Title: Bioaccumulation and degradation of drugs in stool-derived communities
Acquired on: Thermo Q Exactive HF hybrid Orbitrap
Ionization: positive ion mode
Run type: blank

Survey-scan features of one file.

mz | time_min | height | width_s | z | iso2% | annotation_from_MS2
355.2117 | 0.42 | 1.5e6 | 4 | - | - |
478.3016 | 0.42 | 1.4e6 | 4 | - | - |
197.1537 | 0.42 | 1.4e6 | 4 | - | - |
129.0912 | 0.42 | 1.4e6 | 4 | - | - |
480.2808 | 0.42 | 1.4e6 | 2 | - | - |
113.0964 | 0.42 | 1.4e6 | 4 | - | - |
343.2118 | 0.42 | 1.4e6 | 4 | - | - |
331.1755 | 0.42 | 1.3e6 | 2 | - | - |
417.2481 | 0.42 | 1.3e6 | 2 | - | - |
251.1643 | 0.42 | 1.3e6 | 4 | - | - |
73.0653 | 0.42 | 1.3e6 | 2 | - | - |
329.1584 | 0.42 | 1.3e6 | 2 | - | - |
478.2653 | 0.42 | 1.3e6 | 4 | - | - |
251.1279 | 0.42 | 1.2e6 | 4 | - | - |
345.1912 | 0.42 | 1.2e6 | 4 | - | - |
231.1230 | 0.42 | 1.2e6 | 4 | - | - |
181.0861 | 0.42 | 1.2e6 | 4 | - | - |
399.2386 | 0.42 | 1.2e6 | 3 | - | - |
403.2330 | 0.42 | 1.2e6 | 4 | - | - |
185.0809 | 0.42 | 1.1e6 | 2 | - | - |
508.3119 | 0.42 | 1.1e6 | 2 | - | - |
504.2811 | 0.42 | 1.1e6 | 4 | - | - |
173.1173 | 0.42 | 1.1e6 | 2 | - | - |
383.2441 | 0.42 | 1.1e6 | 4 | - | - |
343.1753 | 0.42 | 1.0e6 | 4 | - | - |
371.2064 | 0.42 | 1.0e6 | 3 | - | - |
209.1537 | 0.42 | 1.0e6 | 4 | - | - |
241.1072 | 0.42 | 1.0e6 | 2 | - | - |
522.2920 | 0.42 | 1.0e6 | 2 | - | - |
163.1118 | 0.42 | 9.9e5 | 4 | - | - |
510.2918 | 0.42 | 9.8e5 | 3 | - | - |
110.0203 | 0.43 | 2.6e7 | 2 | - | - |
290.1599 | 0.43 | 2.1e7 | 2 | 1 | - |
336.2019 | 0.43 | 2.1e7 | 2 | 1 | - | C15H30NO7+
278.1600 | 0.43 | 1.9e7 | 2 | - | - | C12H24NO6+
139.0754 | 0.43 | 1.6e7 | 2 | 1 | - |
324.2019 | 0.43 | 1.3e7 | 2 | 1 | - | C14H30NO7+
461.2947 | 0.43 | 1.1e7 | 2 | 1 | - |
138.9954 | 0.43 | 1.1e7 | 17 | - | - |
84.0812 | 0.43 | 7.7e6 | 2 | - | - |
